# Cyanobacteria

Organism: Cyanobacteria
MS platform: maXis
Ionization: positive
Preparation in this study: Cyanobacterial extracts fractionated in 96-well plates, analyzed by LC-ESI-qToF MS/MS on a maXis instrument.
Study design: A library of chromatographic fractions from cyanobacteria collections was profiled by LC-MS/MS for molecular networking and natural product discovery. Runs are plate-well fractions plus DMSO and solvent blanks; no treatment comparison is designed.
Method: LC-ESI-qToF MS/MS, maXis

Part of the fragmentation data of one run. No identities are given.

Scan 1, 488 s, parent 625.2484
# big peaks (over 20%)
424.2239,424.8870,451.2085,452.2161,465.2199,466.2338,493.2611,494.2650,504.2411,521.2524,523.2291,524.2269,537.2482,538.2518,539.2602,547.2355,565.2462,566.2477,581.2733,623.3731
# mid-size peaks (5 to 20%)
288.9201,503.2393

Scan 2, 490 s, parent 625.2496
# big peaks (over 20%)
226.9509,288.9251,451.2098,452.2126,465.2288,466.2303,492.2108,493.2593,494.2643,503.2416,504.2421,509.2160,521.2490,522.2590,523.2381,537.2413,538.2532,539.2595,547.2312,565.2409,566.2493,581.2782

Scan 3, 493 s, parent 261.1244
# big peaks (over 20%)
140.0818,158.9594,188.0671,232.0826,236.8855,259.1129,259.2850

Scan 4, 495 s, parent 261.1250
# big peaks (over 20%)
111.1186,160.1355,192.9784,201.0003,201.0793,210.9422,219.1075,226.1568,227.0046,227.1395,236.1171,241.1310,245.1310,245.2401,251.1533,259.0836,259.1580,259.2844

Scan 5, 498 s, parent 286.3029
# big peaks (over 20%)
128.9537,131.0186,144.1100,146.1191,147.0805,160.1484,177.1759,181.0807,194.9912,220.9322,267.2235,268.1450,269.1856,283.2318,283.9785,284.1582,284.2241,284.2933

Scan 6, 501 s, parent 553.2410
# big peaks (over 20%)
160.1079,213.0663,220.9436,225.1792,226.9477,243.1254,262.2622,370.3456,371.4500,397.7439,405.1647,414.8645,419.1806,420.1852,421.1878,466.8931,498.1911,502.4379,502.8975,519.8912,551.3521,551.4283

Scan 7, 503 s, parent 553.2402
# big peaks (over 20%)
418.8719,548.3704,551.3529
# mid-size peaks (5 to 20%)
105.1223,255.2105,277.2948,315.1670,337.1133,357.6949,370.3465,419.1723,433.8171,486.9467,508.2910,525.8083,526.1688,530.0151,550.4386,550.4836,551.2794,551.4739,551.6282

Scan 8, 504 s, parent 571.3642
# big peaks (over 20%)
111.0453,140.0652,157.0854,538.8063,569.2331,569.3076,569.3813
# mid-size peaks (5 to 20%)
149.0298,219.0987,226.9452,251.1410,299.1613,361.0634,368.8674,376.2521,389.3506,474.2412,488.4007,514.4648,568.8727,569.5564,569.6656

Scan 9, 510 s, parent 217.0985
# big peaks (over 20%)
108.9664,174.9866,215.0874,215.1273

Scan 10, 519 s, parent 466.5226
# big peaks (over 20%)
192.1086,214.1483,232.1247,242.2852,243.2930,270.3189,283.1845,327.9275,328.8977,329.8404,331.1646,333.1523,375.8543,384.2034,410.1635,450.7371,463.2193,463.2658,463.7759,464.1884,464.3019,464.8183

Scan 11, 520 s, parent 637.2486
# big peaks (over 20%)
226.9514,501.2339,550.2581,551.2599
# mid-size peaks (5 to 20%)
362.9244,430.9256,491.1181,491.2386,492.2504,505.2554,534.2629,535.2425,536.2358,554.3979,559.0750,563.2219,564.2310,569.3156,575.2845,603.5433,634.4316,635.4188

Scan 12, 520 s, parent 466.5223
# big peaks (over 20%)
96.0895,139.1105,172.0633,173.0437,184.8899,239.1543,242.2760,273.0587,283.1679,328.1403,373.2162,378.2621,401.3004,437.2304,443.2812,463.2858,463.7894,464.3339

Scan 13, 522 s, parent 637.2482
# big peaks (over 20%)
491.2445,550.2563,551.2614,563.2249
# mid-size peaks (5 to 20%)
111.0389,226.9544,430.9086,492.2461,501.2228,505.2585,522.2320,535.2307,536.2286,552.2604,564.2331,565.2933,635.4557
# small peaks (up to 5%)
473.2142,493.2525,520.2262,533.2499,635.3654

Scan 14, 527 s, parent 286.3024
# big peaks (over 20%)
144.1098,186.9850,202.1080,202.1873,215.0528,217.1148,219.8860,240.9180,267.1874,268.2881,282.2778,283.7509,284.2957

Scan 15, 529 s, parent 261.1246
# big peaks (over 20%)
65.9506,97.1026,133.0582,175.9617,191.0727,193.0420,220.8963,258.9882,259.0781,259.1212,259.1510,259.1996

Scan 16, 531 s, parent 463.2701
# big peaks (over 20%)
140.1403,158.9589,165.1199,215.9634,219.8738,325.9695,389.7230,396.9024,453.8093,460.3152,461.2691,463.2701

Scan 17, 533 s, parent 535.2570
# big peaks (over 20%)
121.1011,212.9266,293.2012,332.9122,353.8796,391.1938,406.2105,421.2404,433.1940,434.2407,435.2543,436.2538,447.2211,462.2169,463.2853,488.1711,506.2452,507.2751,508.2733,531.7145,533.3350,533.4828

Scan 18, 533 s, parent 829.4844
# big peaks (over 20%)
177.1277,223.1290,226.9473,269.0934,294.9349,315.0423,357.1706,373.1079,427.1716,459.2139,591.3263,606.3373,702.4345,702.4769,747.4876,776.7373,783.4586,784.4677,785.4811,827.3333,827.5027,829.4962

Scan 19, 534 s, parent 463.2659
# big peaks (over 20%)
129.0528,223.1914,241.0659,242.2847,293.1092,389.2163,389.7348,393.1999,402.0496,425.2077,441.3467

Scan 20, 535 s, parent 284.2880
# big peaks (over 20%)
100.0746,114.0900,126.9836,158.1622,167.0797,167.1723,169.9785,177.1613,185.1145,241.8579,244.0169,247.2483,269.1689,279.9718

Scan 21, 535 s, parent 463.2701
# big peaks (over 20%)
162.0072,317.1804,327.6501,350.0418,394.2034,416.1870,420.2734,434.8074,436.1821,442.2299,445.3071,460.2983,460.8183,461.2339,461.3093

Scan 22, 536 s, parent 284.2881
# big peaks (over 20%)
105.9460,109.1013,113.9477,130.1201,139.1104,143.1224,152.1803,155.0544,183.1701,205.1324,215.0624,247.2427,250.1830,265.2520,266.2578,268.2685

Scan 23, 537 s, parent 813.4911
# big peaks (over 20%)
159.1177,163.1140,201.1730,220.9413,226.9514,333.2511,335.2620,338.2838,347.0889,362.9176,399.2077,422.2475,464.2620,510.8565,535.3068,605.3542,611.9984,633.3573,713.4390,799.4850,811.0090,811.5135

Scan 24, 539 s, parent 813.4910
# big peaks (over 20%)
111.0812,135.1142,158.9621,222.1677,242.9586,265.9597,268.2202,299.1964,340.2340,341.1119,351.2503,369.1565,371.1667,408.8517,423.2336,436.3039,474.9446,611.5110,678.8947,699.3058,754.4716,811.5035

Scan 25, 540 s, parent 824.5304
# big peaks (over 20%)
169.0539,185.1344,200.0906,403.2573,421.2584,426.6963,466.5375,469.2046,483.2192,591.3209,605.3283,619.3597,647.3574,661.3904,697.9539,701.4214,743.4376,755.4642,783.4695,784.4673,811.4946,822.5925

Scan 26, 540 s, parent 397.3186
# big peaks (over 20%)
129.0531,130.9934,145.1031,162.1341,165.1663,169.1028,191.0125,209.1196,259.9492,313.1841,313.6809,326.0565,328.0937,349.1380,349.2645,380.3127,394.2192,395.2073,395.3704,395.7504

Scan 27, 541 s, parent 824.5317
# big peaks (over 20%)
96.0895,201.1614,243.1443,314.2028,389.2303,419.2504,423.2024,495.2198,529.2955,578.3254,591.3047,661.3595,662.3602,701.4233,703.4171,743.4337,753.4826,757.4471,783.4692,784.4727,802.4858,811.5111

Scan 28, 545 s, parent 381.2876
# big peaks (over 20%)
108.9662,109.1025,127.1095,152.9522,158.9641,161.0915,177.0008,185.1361,195.1131,239.2342,303.2195,306.2838,315.1945,333.0215,335.2989,340.0899,345.3252,349.9227,356.7913,365.3529,379.2496

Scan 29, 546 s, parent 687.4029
# big peaks (over 20%)
156.0741,186.0824,200.9580,259.1067,315.1627,331.1935,332.2896,403.1401,412.7632,447.9147,511.2464,511.2869,525.3188,596.3186,596.3527,620.9304,652.4599,683.4380,684.4236,685.2390,685.3370,685.4201

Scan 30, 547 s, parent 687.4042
# big peaks (over 20%)
127.0305,139.0774,141.0535,155.0669,171.0608,176.0302,185.0737,226.9553,243.1156,288.0307,348.9178,407.2982,431.3073,498.8571,512.2731,554.1768,555.3018,582.8599,682.8960,683.4212,684.4442,685.4371

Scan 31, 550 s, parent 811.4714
# big peaks (over 20%)
105.0688,128.9488,132.9616,195.1406,226.9541,227.9498,230.9705,277.2142,319.1566,342.2913,351.1070,369.2619,399.1893,605.8960,648.0133,650.3205,680.8635,741.4922,751.2191,807.9955,808.5098,809.5345

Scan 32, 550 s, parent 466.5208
# big peaks (over 20%)
189.0972,205.1894,218.0012,235.1271,242.2804,270.3161,283.1878,315.0851,334.2721,391.1707,395.1523,400.2245,463.7935,464.2886

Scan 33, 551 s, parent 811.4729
# big peaks (over 20%)
166.0856,200.9537,265.9655,289.0588,297.2332,313.2754,323.8748,333.1995,336.8495,458.4002,477.5362,575.8428,594.1533,637.8060,650.3903,676.9548,741.4241,746.4333,807.4822,807.5331,808.4496,809.5414

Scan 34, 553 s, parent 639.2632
# big peaks (over 20%)
422.2531,451.2115,465.2290,466.2381,467.2408,491.2554,503.2277,507.2815,510.2778,535.2727,551.2650,552.2684,553.2682,562.2610,569.3273,579.2594,580.2654,593.2736,595.2976,596.2970,621.2632,636.4658

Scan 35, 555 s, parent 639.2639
# big peaks (over 20%)
159.9673,160.1184,285.2486,287.1846,333.2462,421.2299,422.2472,430.9147,452.2120,466.2335,467.2414,507.1342,507.2627,509.2967,535.2646,552.2760,569.3177,595.2967,596.3106,621.2721,635.4659,636.5366

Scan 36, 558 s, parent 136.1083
# big peaks (over 20%)
136.1117
# mid-size peaks (5 to 20%)
106.0792,107.0719,115.9662,120.0847,121.0864,134.1140
# small peaks (up to 5%)
106.0628,117.9550

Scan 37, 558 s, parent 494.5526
# big peaks (over 20%)
133.0835,157.0827,190.8719,220.9169,223.0222,226.9495,238.9203,242.2774,244.1256,267.1482,288.9193,289.0757,351.2194,356.9115,362.9321,379.3813,428.2504,451.7812,463.2791,472.2622,491.2920,492.4373

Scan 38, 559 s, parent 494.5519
# big peaks (over 20%)
111.0704,140.0721,187.9331,226.9502,245.0750,245.1498,272.3190,288.9281,300.1636,411.1636,421.1714,422.9295,453.0723,455.1219,463.2834,471.2767,478.4977,485.2650,487.7451,491.3073,492.2607,492.5531

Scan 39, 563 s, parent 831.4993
# big peaks (over 20%)
173.0803,226.9522,354.2748,375.2798,461.2532,591.3109,623.3893,662.3737,663.4036,691.3984,731.4388,732.4279,743.4357,745.4382,763.5045,785.4794,813.5170,814.5165,829.5195
# mid-size peaks (5 to 20%)
175.9512,336.9322,584.3079

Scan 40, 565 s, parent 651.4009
# big peaks (over 20%)
109.0536,165.0511,226.9503,273.1804,274.2119,290.2106,296.2731,311.2990,350.7909,362.9212,369.1723,370.1807,387.2485,447.8940,447.9235,465.2006,537.3798,593.1644,611.3080,634.4032,648.4578,649.4395

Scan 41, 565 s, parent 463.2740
# big peaks (over 20%)
107.9631,149.1270,183.9926,209.1253,212.1552,214.2550,226.9548,230.2880,267.8938,268.3109,277.2182,278.2165,293.0553,301.0991,327.9205,339.1109,369.1595,376.3254,393.2077,403.8481,460.7770

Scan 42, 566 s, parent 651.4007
# big peaks (over 20%)
121.1036,158.9593,203.1790,229.1027,274.2243,283.2149,294.1398,304.2239,310.9271,345.2147,362.9358,369.1812,370.1822,371.1761,372.1867,466.8936,495.5476,527.3878,540.2673,607.5546,648.4508,649.4272

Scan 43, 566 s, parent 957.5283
# big peaks (over 20%)
129.9908,169.0872,202.9975,235.0877,246.9482,268.9602,285.2247,305.1045,405.8264,407.3032,441.3017,473.1758,474.0941,501.1322,544.3412,636.8068,652.5065,655.3260,655.3637,656.3217,816.3295,954.5949

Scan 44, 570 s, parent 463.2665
# big peaks (over 20%)
128.0670,158.9628,210.0819,243.0636,270.3131,291.1505,326.0240,351.1713,363.1426,395.8889,400.7984,415.2865,460.3713,461.0078,461.2086,461.2556,461.3283

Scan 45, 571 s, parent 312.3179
# big peaks (over 20%)
88.0761,107.9674,144.1363,161.0944,175.1499,175.9542,184.8983,200.9754,226.9541,228.1460,243.0173,247.0830,250.9017,270.2971,271.8830,272.2901,280.1955,305.0423,310.1377,310.2820,310.3175

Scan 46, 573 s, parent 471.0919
# big peaks (over 20%)
116.0547,117.0557,118.0483,172.1149,173.1187,265.9597,268.9595,283.1853,286.0466,337.1433,380.8259,400.9386,465.8457,468.5395,469.2922,469.3999
# mid-size peaks (5 to 20%)
200.9564,268.0295,270.2351,303.1025,425.1192,466.0089

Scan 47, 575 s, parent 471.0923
# big peaks (over 20%)
118.0458,172.1142,184.8988,197.9771,207.0752,210.1192,213.0808,226.9548,227.8420,265.9590,286.0282,351.1933,363.3661,381.3684,401.2444,467.1984,467.5421,468.5406,468.8043,469.2918,469.3905,469.5188

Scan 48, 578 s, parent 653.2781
# big peaks (over 20%)
158.9652,180.0298,228.1098,311.2993,400.1932,433.2428,501.2037,507.2798,519.2342,537.2591,551.0811,551.2668,552.2578,561.2471,564.2592,565.2789,566.2884,567.2872,568.2967,577.2439,579.4695,593.2914

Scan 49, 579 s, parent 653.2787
# big peaks (over 20%)
163.1136,176.0701,226.9476,298.1708,311.1270,425.2003,431.7835,431.9241,479.2419,480.2439,538.1967,538.2567,551.2651,561.2467,565.2859,566.3088,567.2918,593.2760,623.4280,650.4337,650.5367,651.3862

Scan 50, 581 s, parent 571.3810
# big peaks (over 20%)
569.3176
# mid-size peaks (5 to 20%)
133.0973,169.1182,210.1107,276.1588,289.9326,290.2852,316.1842,320.1751,320.8663,379.2770,439.7477,481.2491,500.8959,526.2183,530.3260,563.5450,566.4165,567.3547,568.3024,569.3801,569.6277

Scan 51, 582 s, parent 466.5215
# big peaks (over 20%)
129.9908,135.0860,182.9117,226.9569,246.1076,268.2947,299.1236,332.8257,359.8809,362.9190,380.9533,392.8930,422.0014,431.2545,433.9492,463.2745,463.8110,464.3727,464.7716

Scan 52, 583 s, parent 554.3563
# big peaks (over 20%)
165.0205,245.0659,270.9783,272.1880,283.1747,303.1436,349.2346,352.8920,400.3284,403.1966,417.9433,420.8795,430.8826,465.2565,484.9630,516.3084,543.3865,551.2770,551.3534,551.8192,552.3631,552.6071

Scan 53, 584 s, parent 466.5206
# big peaks (over 20%)
214.2534,221.9804,226.9509,242.2792,259.2704,262.8687,263.1043,265.9664,422.2671,426.1941,463.2778,463.7841,464.1367,464.2697,464.7867,464.8917,464.9346

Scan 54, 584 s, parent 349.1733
# big peaks (over 20%)
116.1100,140.1076,163.0222,251.1442,347.1030,347.1669,347.2402

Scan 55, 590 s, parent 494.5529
# big peaks (over 20%)
172.8551,221.1389,226.9489,242.2821,254.2888,288.9213,289.9146,294.9421,357.1346,362.9275,366.9410,409.1323,424.9210,429.2189,451.2865,455.3161,479.7960,481.2313,491.2810,492.3226,492.5460,492.7776

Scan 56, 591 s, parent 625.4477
# big peaks (over 20%)
109.0660,145.1054,158.9616,196.0930,203.8006,206.1285,218.9131,226.9507,227.1367,276.1157,284.2707,311.1163,324.2726,372.1711,420.8870,484.4500,485.3748,533.3273,560.2567,572.8810,621.1143,623.3732

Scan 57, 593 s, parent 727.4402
# big peaks (over 20%)
183.1027,209.1280,226.9518,253.8795,291.2283,336.9372,364.9270,383.2794,392.2577,429.3058,453.1359,515.5032,556.8417,573.4335,594.8228,658.3856,685.4370,694.9476,704.4709,724.4993,724.8422,725.4631

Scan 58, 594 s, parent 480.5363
# big peaks (over 20%)
217.1118,227.9593,256.3018,266.1474,288.1292,288.1528,312.8072,329.1613,340.8833,377.0129,411.7331,414.8404,436.1449,441.2763,442.2887,451.2460,477.2624,478.2368,478.3108

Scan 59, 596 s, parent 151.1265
# big peaks (over 20%)
121.0876,134.0953,135.1048
# mid-size peaks (5 to 20%)
95.9234,98.9071,120.0817,122.9873,128.9645,136.1090

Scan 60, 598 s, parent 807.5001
# big peaks (over 20%)
133.0878,201.0385,226.9525,265.9647,312.1205,362.9370,377.2725,413.1711,461.3584,464.3671,498.3116,569.3297,570.3408,640.4299,672.4128,679.4315,681.4313,737.5275,789.5073,795.8336,804.5369,805.5123

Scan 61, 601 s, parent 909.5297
# big peaks (over 20%)
120.9896,145.0502,175.0390,199.0750,226.9505,265.9629,270.9775,283.2783,352.8812,430.9062,501.2163,563.4550,585.3474,625.3572,631.3375,632.3450,634.8794,637.4442,681.3403,709.4664,743.8528,871.7530

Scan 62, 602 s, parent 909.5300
# big peaks (over 20%)
158.9694,226.9512,233.1572,270.9779,362.9173,430.9233,469.2723,470.2800,490.2898,566.8928,613.1010,631.3323,634.8709,681.3177,682.3362,703.8669,715.7897,770.8539,772.8285,838.8414,840.8057,845.8074

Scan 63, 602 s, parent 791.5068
# big peaks (over 20%)
119.0840,133.0975,149.1320,226.9516,232.0857,233.1926,261.2097,265.9685,294.9597,359.2471,372.1638,491.2631,491.3436,497.3040,512.1973,529.3003,543.2875,596.4509,611.3873,634.8479,789.4229,789.5140
